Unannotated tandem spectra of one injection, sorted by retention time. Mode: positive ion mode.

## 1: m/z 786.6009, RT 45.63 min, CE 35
"m/e","height"
"285.262","123"
"502.408","999"
"503.493","128"
"506.530","138"
"507.606","107"
"520.036","126"
"524.364","461"
"525.604","140"
"530.750","129"
"549.586","158"
"553.754","124"
"561.535","227"
"579.417","149"
"597.589","147"
"643.550","114"
"646.496","157"
"725.257","186"
"750.111","117"
"766.464","224"
"767.335","390"
"768.455","182"
"771.172","270"

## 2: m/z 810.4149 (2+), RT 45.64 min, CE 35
"m/e","height"
"665.739","94"
"666.355","105"
"666.995","52"
"679.818","429"
"680.559","581"
"722.683","230"
"723.588","56"
"736.380","999"
"737.042","958"
"737.961","82"
"788.064","257"
"789.167","55"
"793.386","120"
"801.865","284"
"994.472","67"
"1065.365","149"
"1066.427","69"
"1164.423","303"
"1165.521","174"
"1166.512","65"
"1221.487","120"
"1222.554","93"

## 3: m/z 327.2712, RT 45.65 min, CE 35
"m/e","height"
"111.131","31"
"129.008","49"
"143.028","42"
"155.107","32"
"199.043","32"
"213.163","72"
"227.085","58"
"249.110","90"
"281.213","35"
"291.301","44"
"309.207","999"
"310.304","157"

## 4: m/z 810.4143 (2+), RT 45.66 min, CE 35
"m/e","height"
"666.102","112"
"679.793","299"
"680.427","272"
"681.084","109"
"722.366","74"
"723.097","89"
"727.748","32"
"736.581","999"
"737.519","225"
"788.041","162"
"788.993","38"
"793.555","50"
"801.876","143"
"994.370","51"
"1065.423","78"
"1066.490","50"
"1164.449","203"
"1165.490","114"
"1166.516","43"
"1221.492","89"
"1222.525","69"

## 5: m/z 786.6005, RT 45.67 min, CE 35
"m/e","height"
"502.278","999"
"506.414","538"
"511.305","178"
"520.630","187"
"523.270","185"
"524.363","881"
"541.354","199"
"554.745","213"
"558.756","270"
"561.413","910"
"579.426","334"
"614.825","208"
"633.289","185"
"643.117","235"
"749.225","192"
"751.186","421"
"766.378","353"
"767.638","285"
"768.680","223"
"769.456","326"
"770.649","177"
"771.783","498"

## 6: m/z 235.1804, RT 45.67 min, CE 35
"m/e","height"
"86.109","999"
"87.100","500"
"151.050","87"
"166.139","799"

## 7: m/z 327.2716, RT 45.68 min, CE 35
"m/e","height"
"111.057","33"
"129.063","64"
"142.986","46"
"155.070","34"
"213.173","75"
"227.162","82"
"249.069","100"
"281.178","35"
"291.275","46"
"309.189","999"
"310.231","189"

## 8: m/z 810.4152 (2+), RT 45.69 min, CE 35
"m/e","height"
"666.050","120"
"680.080","479"
"681.089","91"
"722.610","144"
"728.292","34"
"736.577","999"
"737.582","161"
"787.801","78"
"788.413","67"
"789.077","37"
"793.551","60"
"801.782","113"
"994.367","30"
"1065.418","71"
"1066.497","55"
"1164.569","170"
"1165.509","108"
"1166.540","45"
"1221.527","73"
"1222.537","57"

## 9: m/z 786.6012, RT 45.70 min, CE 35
"m/e","height"
"267.163","115"
"481.299","146"
"490.402","182"
"502.378","999"
"503.415","253"
"505.608","114"
"519.277","198"
"520.354","126"
"524.490","581"
"561.492","294"
"571.820","139"
"603.471","191"
"612.440","125"
"628.497","129"
"644.354","143"
"725.431","153"
"741.321","132"
"748.618","104"
"767.156","229"
"768.351","321"
"769.411","152"
"771.325","237"

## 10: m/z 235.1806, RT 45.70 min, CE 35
"m/e","height"
"86.082","999"
"87.063","527"
"151.040","105"
"166.087","742"

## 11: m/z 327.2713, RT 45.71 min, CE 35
"m/e","height"
"111.096","33"
"129.065","78"
"143.022","49"
"155.067","41"
"199.131","32"
"227.027","67"
"249.088","103"
"281.232","34"
"291.318","37"
"309.243","999"
"310.195","194"

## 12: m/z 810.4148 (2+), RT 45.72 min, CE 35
"m/e","height"
"666.107","225"
"679.842","603"
"680.452","365"
"681.066","163"
"722.375","122"
"723.053","126"
"727.792","72"
"736.295","999"
"736.908","806"
"737.573","290"
"787.833","172"
"788.560","147"
"793.166","90"
"801.764","212"
"994.363","87"
"1065.367","139"
"1066.474","80"
"1164.459","305"
"1165.526","228"
"1166.550","71"
"1221.411","137"
"1222.566","92"

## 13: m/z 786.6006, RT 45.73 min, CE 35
"m/e","height"
"267.149","212"
"283.792","168"
"502.441","919"
"503.377","273"
"506.389","253"
"507.534","193"
"519.417","441"
"522.525","222"
"524.310","999"
"549.195","167"
"561.360","729"
"581.628","157"
"601.472","158"
"641.555","171"
"644.369","198"
"725.686","173"
"739.325","160"
"749.318","254"
"766.202","343"
"767.363","461"
"768.439","365"
"769.933","259"

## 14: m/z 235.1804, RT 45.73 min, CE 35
"m/e","height"
"86.072","999"
"87.093","507"
"151.099","75"
"166.078","711"

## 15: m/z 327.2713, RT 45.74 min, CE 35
"m/e","height"
"111.015","35"
"128.952","77"
"142.969","59"
"155.110","32"
"213.085","77"
"227.121","69"
"249.114","109"
"281.165","35"
"291.276","60"
"309.204","999"
"310.197","228"

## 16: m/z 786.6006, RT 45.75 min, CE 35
"m/e","height"
"283.088","235"
"486.196","265"
"498.981","329"
"502.462","256"
"503.397","215"
"506.285","328"
"522.871","297"
"524.441","851"
"561.357","591"
"603.064","289"
"685.188","234"
"703.135","267"
"725.700","444"
"726.709","219"
"742.094","218"
"749.533","246"
"757.617","257"
"766.506","312"
"767.522","554"
"768.409","999"
"769.273","983"
"770.951","228"

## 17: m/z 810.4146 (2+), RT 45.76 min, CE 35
"m/e","height"
"666.087","121"
"667.089","36"
"679.809","269"
"680.562","290"
"722.615","136"
"736.583","999"
"737.563","163"
"787.868","74"
"788.524","80"
"793.337","51"
"794.066","30"
"801.794","112"
"994.443","35"
"1065.458","84"
"1066.477","44"
"1164.535","171"
"1165.439","102"
"1166.445","34"
"1221.479","69"
"1222.518","53"

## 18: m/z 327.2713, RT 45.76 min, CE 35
"m/e","height"
"128.976","43"
"129.993","34"
"143.148","32"
"214.240","60"
"228.145","51"
"282.295","41"
"309.698","223"
"310.343","999"

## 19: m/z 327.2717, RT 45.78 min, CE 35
"m/e","height"
"129.104","49"
"143.179","33"
"213.148","92"
"227.049","57"
"249.201","69"
"291.125","43"
"309.163","999"
"310.333","180"

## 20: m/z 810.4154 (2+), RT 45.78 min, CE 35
"m/e","height"
"666.174","247"
"680.097","813"
"681.049","182"
"722.607","181"
"723.548","63"
"727.758","51"
"736.399","999"
"737.033","851"
"738.040","77"
"788.089","216"
"788.967","58"
"793.184","67"
"794.048","61"
"801.780","194"
"994.389","78"
"1065.458","148"
"1066.450","70"
"1164.426","286"
"1165.505","195"
"1166.553","52"
"1221.474","95"
"1222.453","77"

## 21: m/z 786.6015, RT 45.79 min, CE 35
"m/e","height"
"267.052","305"
"502.304","999"
"503.324","208"
"506.559","694"
"519.508","354"
"521.311","170"
"523.722","234"
"524.380","650"
"561.618","242"
"564.866","150"
"614.657","185"
"659.602","168"
"673.297","352"
"725.382","257"
"727.230","240"
"732.357","165"
"737.573","204"
"740.170","152"
"750.699","180"
"766.549","696"
"767.726","751"
"769.321","488"

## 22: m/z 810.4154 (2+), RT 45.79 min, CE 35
"m/e","height"
"666.270","140"
"667.033","32"
"679.813","164"
"680.450","482"
"722.761","146"
"723.481","58"
"736.343","280"
"737.070","999"
"788.006","57"
"788.618","125"
"793.658","51"
"802.156","601"
"802.964","69"
"995.425","35"
"1065.515","79"
"1066.526","95"
"1164.401","141"
"1165.467","215"
"1166.649","57"
"1221.456","43"
"1222.452","88"

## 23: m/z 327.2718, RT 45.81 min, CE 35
"m/e","height"
"129.065","64"
"143.138","58"
"155.062","37"
"213.126","81"
"227.179","50"
"249.238","68"
"291.306","42"
"309.189","999"
"310.213","166"

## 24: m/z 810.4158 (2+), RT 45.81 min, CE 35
"m/e","height"
"308.236","31"
"666.043","147"
"680.090","499"
"681.166","98"
"722.613","133"
"727.708","36"
"728.426","31"
"736.609","999"
"737.613","170"
"788.068","160"
"789.005","37"
"793.633","54"
"801.745","135"
"994.468","44"
"1065.480","96"
"1066.540","50"
"1164.405","190"
"1165.518","138"
"1166.508","42"
"1221.476","64"
"1222.511","66"

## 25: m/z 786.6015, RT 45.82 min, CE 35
"m/e","height"
"491.282","165"
"502.392","999"
"503.275","286"
"506.603","393"
"507.558","236"
"524.164","427"
"525.532","246"
"531.312","194"
"543.456","131"
"553.795","261"
"561.364","539"
"602.561","136"
"674.022","194"
"699.652","177"
"713.532","130"
"726.369","290"
"731.255","184"
"749.476","140"
"750.621","193"
"767.501","371"
"768.215","207"
"771.153","246"

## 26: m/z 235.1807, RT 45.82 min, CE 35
"m/e","height"
"86.043","999"
"87.080","496"
"151.128","87"
"166.051","659"

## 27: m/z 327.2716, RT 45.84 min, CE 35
"m/e","height"
"129.011","45"
"143.052","46"
"213.067","70"
"227.073","73"
"249.194","91"
"281.242","35"
"291.140","41"
"309.164","999"
"310.241","162"

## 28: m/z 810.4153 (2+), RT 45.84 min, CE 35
"m/e","height"
"308.163","30"
"666.124","125"
"679.794","245"
"680.530","277"
"722.583","119"
"723.792","38"
"727.717","33"
"736.562","999"
"737.534","196"
"787.789","77"
"788.609","89"
"793.106","35"
"794.043","38"
"801.720","130"
"994.452","44"
"1065.435","77"
"1066.383","37"
"1164.439","181"
"1165.501","126"
"1166.578","33"
"1221.509","77"
"1222.502","37"

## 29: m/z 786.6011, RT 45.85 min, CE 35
"m/e","height"
"499.357","204"
"502.354","866"
"503.356","418"
"506.216","547"
"507.162","291"
"524.335","824"
"533.479","357"
"537.183","281"
"561.213","917"
"583.911","224"
"603.644","224"
"607.534","230"
"623.132","216"
"673.577","444"
"725.249","980"
"726.292","255"
"751.312","266"
"766.750","314"
"767.463","622"
"768.461","741"
"769.197","999"
"771.445","300"

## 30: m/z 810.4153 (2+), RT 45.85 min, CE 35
"m/e","height"
"666.145","145"
"680.118","518"
"681.001","97"
"722.427","59"
"723.107","98"
"736.661","999"
"737.457","139"
"787.804","57"
"788.586","114"
"793.248","38"
"794.059","32"
"801.844","368"
"802.508","215"
"994.384","38"
"1065.415","71"
"1066.425","56"
"1164.393","171"
"1165.489","147"
"1166.523","45"
"1221.506","73"
"1222.508","66"

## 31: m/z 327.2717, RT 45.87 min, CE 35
"m/e","height"
"129.051","50"
"143.081","53"
"199.176","30"
"213.098","75"
"227.236","41"
"249.208","78"
"291.235","43"
"309.154","999"
"310.230","160"

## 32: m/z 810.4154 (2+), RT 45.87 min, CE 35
"m/e","height"
"666.053","232"
"680.028","857"
"680.900","117"
"681.593","45"
"722.393","94"
"723.082","155"
"727.720","50"
"736.340","999"
"737.105","881"
"787.873","174"
"788.507","139"
"793.495","96"
"801.398","52"
"802.138","190"
"994.409","73"
"1065.446","113"
"1066.422","75"
"1164.423","307"
"1165.486","189"
"1166.570","59"
"1221.458","135"
"1222.482","95"

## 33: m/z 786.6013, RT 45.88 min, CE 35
"m/e","height"
"502.349","622"
"518.938","634"
"520.673","263"
"523.426","291"
"524.326","906"
"525.382","467"
"548.661","340"
"555.787","231"
"561.222","437"
"603.574","236"
"647.070","390"
"702.484","224"
"727.491","440"
"731.567","211"
"749.993","284"
"753.840","268"
"766.352","336"
"767.240","838"
"768.243","999"
"769.411","511"
"771.099","364"
"771.860","336"

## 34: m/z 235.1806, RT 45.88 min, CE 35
"m/e","height"
"86.080","999"
"87.099","483"
"151.120","100"
"166.075","790"
"221.053","34"

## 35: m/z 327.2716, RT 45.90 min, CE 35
"m/e","height"
"129.022","57"
"143.039","49"
"155.063","35"
"213.142","74"
"227.105","73"
"249.115","113"
"291.217","45"
"309.157","999"
"310.276","182"

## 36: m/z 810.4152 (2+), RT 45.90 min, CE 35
"m/e","height"
"666.105","149"
"679.819","281"
"680.567","330"
"722.329","78"
"723.109","78"
"728.089","33"
"736.548","999"
"737.565","174"
"787.786","94"
"788.539","102"
"793.254","78"
"801.706","127"
"994.450","42"
"1065.452","73"
"1066.475","37"
"1164.492","190"
"1165.483","124"
"1166.467","39"
"1221.496","77"
"1222.538","56"

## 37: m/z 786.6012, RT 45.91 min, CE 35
"m/e","height"
"502.307","999"
"506.405","820"
"516.093","222"
"520.172","249"
"522.557","345"
"524.531","726"
"561.269","571"
"572.332","371"
"573.483","241"
"603.384","290"
"673.244","342"
"677.899","268"
"725.165","670"
"726.211","313"
"729.519","269"
"733.197","282"
"750.639","406"
"766.498","835"
"767.887","368"
"768.753","534"
"770.956","232"
"771.590","290"

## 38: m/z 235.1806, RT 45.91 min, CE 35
"m/e","height"
"86.075","999"
"87.103","480"
"151.054","89"
"166.052","710"

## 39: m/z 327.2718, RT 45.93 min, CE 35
"m/e","height"
"129.114","67"
"143.123","35"
"155.100","32"
"199.180","44"
"213.111","87"
"227.206","65"
"249.217","97"
"281.136","36"
"309.210","999"
"310.284","188"

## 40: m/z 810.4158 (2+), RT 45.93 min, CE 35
"m/e","height"
"666.098","141"
"680.077","521"
"681.169","95"
"722.596","143"
"723.641","34"
"727.904","46"
"736.541","999"
"737.513","207"
"787.867","117"
"788.475","43"
"789.169","37"
"793.248","63"
"794.056","35"
"801.888","148"
"994.344","41"
"1065.432","72"
"1066.460","54"
"1164.424","213"
"1165.462","110"
"1166.531","46"
"1221.482","83"
"1222.637","54"

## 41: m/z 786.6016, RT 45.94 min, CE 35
"m/e","height"
"267.157","405"
"437.373","273"
"475.118","289"
"502.500","876"
"506.451","999"
"512.130","363"
"519.261","695"
"520.329","334"
"523.626","256"
"524.505","519"
"557.977","210"
"561.262","293"
"603.314","532"
"663.156","223"
"672.859","283"
"725.234","591"
"765.930","232"
"766.613","389"
"767.501","451"
"768.439","981"
"769.335","324"
"771.420","379"

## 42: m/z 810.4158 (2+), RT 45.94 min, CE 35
"m/e","height"
"666.180","149"
"680.175","564"
"680.986","143"
"722.877","135"
"728.082","47"
"736.296","202"
"737.014","999"
"737.945","44"
"788.302","115"
"788.981","65"
"793.658","80"
"802.284","635"
"994.422","42"
"995.375","39"
"1065.505","71"
"1066.445","76"
"1164.434","152"
"1165.469","215"
"1166.495","69"
"1221.385","42"
"1222.482","110"
"1223.592","32"

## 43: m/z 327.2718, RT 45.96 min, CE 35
"m/e","height"
"111.040","33"
"129.054","52"
"143.037","49"
"199.122","32"
"213.082","94"
"227.082","48"
"249.274","79"
"309.177","999"
"310.265","182"

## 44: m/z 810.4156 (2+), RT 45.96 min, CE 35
"m/e","height"
"666.118","196"
"666.967","52"
"679.903","522"
"680.525","424"
"681.472","55"
"722.669","247"
"736.383","999"
"737.054","912"
"738.035","64"
"787.811","152"
"788.517","159"
"792.964","68"
"793.750","93"
"801.741","202"
"994.436","62"
"1065.463","131"
"1066.408","64"
"1164.432","305"
"1165.509","197"
"1166.504","64"
"1221.501","141"
"1222.506","92"

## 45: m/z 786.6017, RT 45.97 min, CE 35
"m/e","height"
"502.414","999"
"506.281","779"
"507.284","478"
"519.309","344"
"524.491","929"
"525.594","380"
"561.554","272"
"669.523","317"
"673.508","329"
"675.576","303"
"699.184","372"
"725.107","687"
"726.115","480"
"733.207","360"
"736.833","272"
"739.421","466"
"741.307","285"
"749.086","314"
"766.928","839"
"767.739","497"
"768.455","402"
"769.460","516"

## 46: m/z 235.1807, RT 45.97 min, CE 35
"m/e","height"
"86.078","999"
"87.055","385"
"151.027","100"
"166.118","652"

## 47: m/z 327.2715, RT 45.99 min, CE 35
"m/e","height"
"128.980","63"
"143.095","40"
"213.090","83"
"227.136","58"
"249.079","114"
"281.201","31"
"291.168","49"
"309.166","999"
"310.215","170"

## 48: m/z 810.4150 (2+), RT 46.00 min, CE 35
"m/e","height"
"665.860","100"
"666.633","115"
"680.202","861"
"722.402","85"
"723.013","151"
"727.659","41"
"736.362","910"
"737.113","999"
"788.074","258"
"789.039","54"
"793.224","101"
"794.024","56"
"801.328","57"
"802.062","175"
"994.357","57"
"1065.414","124"
"1066.396","73"
"1164.502","324"
"1165.515","163"
"1166.486","80"
"1221.458","96"
"1222.473","99"

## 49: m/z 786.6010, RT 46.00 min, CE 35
"m/e","height"
"267.132","270"
"282.999","191"
"502.398","999"
"503.481","318"
"506.414","605"
"519.034","169"
"520.216","450"
"524.454","616"
"525.255","220"
"561.301","183"
"589.241","163"
"674.413","184"
"692.921","259"
"725.315","494"
"727.315","199"
"730.186","234"
"749.123","274"
"765.659","172"
"767.546","576"
"768.856","165"
"769.474","330"
"771.453","205"

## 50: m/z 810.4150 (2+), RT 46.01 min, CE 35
"m/e","height"
"665.854","60"
"666.543","114"
"679.800","233"
"680.489","385"
"722.414","55"
"723.112","104"
"736.681","999"
"737.475","201"
"788.165","150"
"788.908","48"
"793.139","34"
"793.827","32"
"801.772","341"
"802.480","340"
"994.422","40"
"1065.364","80"
"1066.433","76"
"1164.503","175"
"1165.507","166"
"1166.475","47"
"1221.395","66"
"1222.547","80"

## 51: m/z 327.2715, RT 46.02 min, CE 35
"m/e","height"
"111.041","33"
"129.084","50"
"143.133","45"
"154.991","37"
"199.168","42"
"213.042","68"
"227.110","60"
"249.071","83"
"291.285","52"
"309.213","999"
"310.263","191"

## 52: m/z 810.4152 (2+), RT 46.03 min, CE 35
"m/e","height"
"666.058","226"
"667.010","70"
"679.998","798"
"681.074","194"
"722.615","195"
"723.437","51"
"727.738","58"
"736.402","999"
"737.054","851"
"738.012","114"
"787.837","182"
"788.650","165"
"793.158","99"
"793.987","68"
"801.708","235"
"994.407","60"
"1065.365","104"
"1066.375","63"
"1164.430","318"
"1165.543","182"
"1221.438","104"
"1222.564","71"

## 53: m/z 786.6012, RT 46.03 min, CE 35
"m/e","height"
"308.157","280"
"403.380","340"
"447.305","227"
"453.248","585"
"502.366","914"
"503.308","407"
"506.664","374"
"517.852","215"
"524.260","999"
"547.889","279"
"560.205","227"
"561.412","669"
"636.679","310"
"681.232","245"
"699.500","315"
"722.417","242"
"725.202","464"
"727.389","410"
"754.840","338"
"766.630","810"
"767.435","574"
"769.241","469"

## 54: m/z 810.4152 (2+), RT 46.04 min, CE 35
"m/e","height"
"665.926","56"
"666.555","102"
"680.327","651"
"681.565","33"
"722.712","145"
"723.466","46"
"736.765","999"
"737.528","220"
"788.312","145"
"789.126","49"
"793.995","64"
"801.801","145"
"802.445","444"
"994.455","31"
"995.474","34"
"1065.485","70"
"1066.415","67"
"1164.426","128"
"1165.503","221"
"1166.492","66"
"1221.587","48"
"1222.567","93"

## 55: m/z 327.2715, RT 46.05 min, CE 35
"m/e","height"
"129.108","55"
"155.106","34"
"198.928","32"
"213.066","82"
"227.130","68"
"249.119","98"
"291.251","45"
"309.162","999"
"310.216","192"

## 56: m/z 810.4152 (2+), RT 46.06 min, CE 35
"m/e","height"
"666.054","139"
"666.967","31"
"680.074","493"
"681.062","123"
"722.636","130"
"736.579","999"
"737.443","162"
"788.075","136"
"789.057","38"
"793.611","73"
"801.798","114"
"994.366","33"
"1065.439","82"
"1066.382","42"
"1164.431","180"
"1165.467","112"
"1166.510","38"
"1221.505","69"
"1222.478","49"

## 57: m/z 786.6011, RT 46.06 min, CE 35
"m/e","height"
"502.289","502"
"506.555","414"
"523.558","194"
"524.468","999"
"525.281","229"
"548.236","229"
"551.985","205"
"553.483","208"
"588.052","197"
"630.143","256"
"674.721","182"
"689.892","196"
"724.784","277"
"725.432","440"
"727.442","189"
"728.333","300"
"732.432","637"
"748.408","344"
"767.296","617"
"768.278","834"
"769.315","420"
"771.348","320"

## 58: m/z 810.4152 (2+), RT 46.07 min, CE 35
"m/e","height"
"456.227","39"
"666.197","218"
"679.885","383"
"680.531","529"
"722.396","103"
"723.106","144"
"736.338","639"
"737.029","999"
"788.178","257"
"788.985","47"
"792.884","36"
"793.680","89"
"801.833","497"
"802.487","289"
"994.408","63"
"1065.474","115"
"1066.449","84"
"1164.480","276"
"1165.469","206"
"1166.509","59"
"1221.566","112"
"1222.540","95"

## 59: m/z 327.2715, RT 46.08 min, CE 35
"m/e","height"
"129.012","50"
"143.155","40"
"155.052","39"
"199.046","31"
"227.143","59"
"249.220","95"
"291.301","41"
"309.168","999"
"310.172","178"

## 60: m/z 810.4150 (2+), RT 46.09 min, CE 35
"m/e","height"
"666.101","125"
"667.004","31"
"680.109","508"
"680.937","79"
"681.559","35"
"722.619","135"
"727.797","38"
"736.612","999"
"737.573","177"
"788.238","176"
"793.279","64"
"794.109","34"
"801.706","139"
"802.555","37"
"994.351","46"
"1065.429","92"
"1066.537","43"
"1164.446","173"
"1165.523","135"
"1166.530","43"
"1221.539","83"
"1222.600","44"

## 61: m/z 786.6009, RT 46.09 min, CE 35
"m/e","height"
"502.346","572"
"503.538","258"
"507.519","166"
"519.075","508"
"524.421","999"
"536.577","185"
"559.357","160"
"561.333","157"
"572.220","231"
"583.513","157"
"603.265","381"
"648.837","251"
"654.425","176"
"676.803","365"
"701.985","212"
"725.411","202"
"741.070","223"
"749.862","433"
"766.475","196"
"767.605","777"
"768.320","425"
"774.303","169"

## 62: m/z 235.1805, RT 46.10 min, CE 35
"m/e","height"
"86.076","999"
"87.092","521"
"151.127","74"
"166.092","727"

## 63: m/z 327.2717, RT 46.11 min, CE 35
"m/e","height"
"129.022","64"
"143.028","50"
"155.044","34"
"213.000","76"
"227.156","55"
"249.137","89"
"281.194","33"
"291.247","40"
"309.169","999"
"310.260","187"

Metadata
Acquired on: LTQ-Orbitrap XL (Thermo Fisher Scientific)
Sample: blank injection
Title: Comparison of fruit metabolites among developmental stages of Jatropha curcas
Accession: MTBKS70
